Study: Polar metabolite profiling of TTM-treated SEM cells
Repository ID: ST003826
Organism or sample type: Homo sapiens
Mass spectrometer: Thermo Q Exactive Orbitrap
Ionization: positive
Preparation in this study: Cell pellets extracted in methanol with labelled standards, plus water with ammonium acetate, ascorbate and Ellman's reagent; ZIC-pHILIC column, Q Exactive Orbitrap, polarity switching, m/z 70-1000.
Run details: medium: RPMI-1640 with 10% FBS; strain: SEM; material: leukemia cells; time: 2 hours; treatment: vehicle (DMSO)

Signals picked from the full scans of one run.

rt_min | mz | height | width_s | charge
9.22 | 140.071 | 1.4e5 | 14 | -
9.22 | 440.141 | 1.3e5 | 20 | -
9.22 | 483.147 | 1.3e5 | 8 | -
9.22 | 225.088 | 1.2e5 | 14 | -
9.22 | 236.113 | 1.1e5 | 9 | -
9.22 | 197.056 | 1.0e5 | 6 | -
9.24 | 375.092 | 4.7e5 | 66 | -
9.24 | 115.087 | 1.3e5 | 31 | -
9.26 | 247.045 | 2.6e5 | 12 | -
9.26 | 132.102 | 1.1e5 | 9 | -
9.28 | 327.072 | 3.8e5 | 28 | -
9.28 | 544.176 | 1.2e5 | 15 | -
9.30 | 299.124 | 2.7e5 | 15 | -
9.32 | 343.115 | 1.7e5 | 22 | -
9.32 | 165.066 | 1.0e5 | 6 | -
9.34 | 438.125 | 3.5e5 | 51 | -
9.34 | 537.043 | 3.1e5 | 31 | -
9.34 | 101.060 | 2.1e5 | 35 | -
9.34 | 256.093 | 1.9e5 | 55 | -
9.34 | 209.085 | 1.5e5 | 21 | -
9.34 | 425.046 | 1.5e5 | 14 | -
9.34 | 287.097 | 1.4e5 | 10 | -
9.34 | 367.095 | 1.3e5 | 16 | -
9.35 | 191.067 | 5.3e5 | 16 | -
9.35 | 87.044 | 2.6e5 | 21 | -
9.35 | 164.067 | 2.2e5 | 41 | -
9.35 | 332.109 | 2.1e5 | 32 | -
9.35 | 236.125 | 1.9e5 | 8 | -
9.35 | 348.130 | 1.5e5 | 27 | -
9.35 | 287.077 | 1.3e5 | 13 | -
9.35 | 428.141 | 1.3e5 | 24 | -
9.35 | 337.136 | 1.2e5 | 10 | -
9.35 | 428.277 | 9.1e4 | 12 | -
9.37 | 403.086 | 5.2e5 | 24 | -
9.37 | 249.119 | 3.5e5 | 12 | -
9.37 | 433.097 | 2.9e5 | 33 | -
9.37 | 100.076 | 2.1e5 | 38 | -
9.37 | 291.102 | 1.8e5 | 14 | -
9.37 | 266.124 | 1.8e5 | 38 | -
9.37 | 139.018 | 1.6e5 | 38 | -
9.37 | 313.104 | 1.5e5 | 20 | -
9.37 | 313.144 | 1.4e5 | 20 | -
9.37 | 456.136 | 1.4e5 | 21 | -
9.37 | 356.119 | 1.3e5 | 17 | -
9.37 | 286.249 | 9.1e4 | 14 | -
9.39 | 228.051 | 3.0e5 | 45 | -
9.39 | 267.098 | 2.0e5 | 9 | -
9.39 | 176.056 | 1.1e5 | 8 | -
9.39 | 311.088 | 1.1e5 | 20 | -
9.41 | 120.045 | 1.8e5 | 20 | -
9.41 | 268.082 | 1.6e5 | 15 | -
9.41 | 109.102 | 1.6e5 | 31 | -
9.41 | 323.118 | 1.3e5 | 15 | -
9.43 | 215.064 | 5.4e5 | 13 | -
9.43 | 328.067 | 5.3e5 | 16 | -
9.43 | 338.120 | 4.5e5 | 13 | -
9.43 | 330.130 | 4.1e5 | 26 | -
9.43 | 210.097 | 2.4e5 | 18 | -
9.43 | 246.109 | 2.3e5 | 13 | -
9.43 | 558.167 | 2.2e5 | 20 | -
9.43 | 500.162 | 2.0e5 | 29 | -
9.43 | 248.113 | 1.9e5 | 29 | -
9.43 | 498.147 | 1.7e5 | 18 | -
9.43 | 361.076 | 1.5e5 | 17 | -
9.43 | 326.109 | 1.4e5 | 18 | -
9.43 | 370.146 | 1.3e5 | 6 | -
9.43 | 184.109 | 1.3e5 | 15 | -
9.45 | 193.082 | 6.2e5 | 13 | -
9.45 | 528.158 | 5.1e5 | 10 | -
9.45 | 181.090 | 5.1e5 | 21 | -
9.45 | 405.102 | 3.4e5 | 35 | -
9.45 | 256.046 | 2.7e5 | 28 | -
9.45 | 148.050 | 2.6e5 | 13 | -
9.45 | 145.050 | 2.4e5 | 26 | -
9.45 | 340.135 | 2.3e5 | 8 | -
9.45 | 145.061 | 2.0e5 | 17 | -
9.45 | 162.069 | 1.8e5 | 6 | -
9.45 | 419.060 | 1.5e5 | 23 | -
9.45 | 468.136 | 1.4e5 | 16 | -
9.45 | 369.094 | 1.4e5 | 17 | -
9.47 | 148.053 | 5.8e5 | 8 | -
9.47 | 226.038 | 3.4e5 | 14 | -
9.47 | 115.039 | 2.8e5 | 20 | -
9.47 | 245.114 | 2.1e5 | 11 | -
9.47 | 252.138 | 2.0e5 | 66 | -
9.47 | 246.061 | 1.9e5 | 12 | -
9.47 | 293.106 | 1.5e5 | 9 | -
9.47 | 432.114 | 1.3e5 | 14 | -
9.47 | 416.003 | 1.1e5 | 21 | -
9.49 | 96.045 | 6.6e5 | 22 | -
9.49 | 274.056 | 6.4e5 | 18 | -
9.49 | 126.055 | 3.6e5 | 36 | -
9.49 | 238.046 | 3.5e5 | 10 | -
9.49 | 391.175 | 2.8e5 | 17 | -
9.49 | 164.092 | 2.1e5 | 37 | -
9.49 | 331.114 | 2.0e5 | 53 | -
9.49 | 244.166 | 1.7e5 | 21 | -
9.49 | 333.177 | 1.6e5 | 9 | -
9.51 | 136.064 | 7.9e5 | 14 | -
9.51 | 160.061 | 6.7e5 | 13 | -
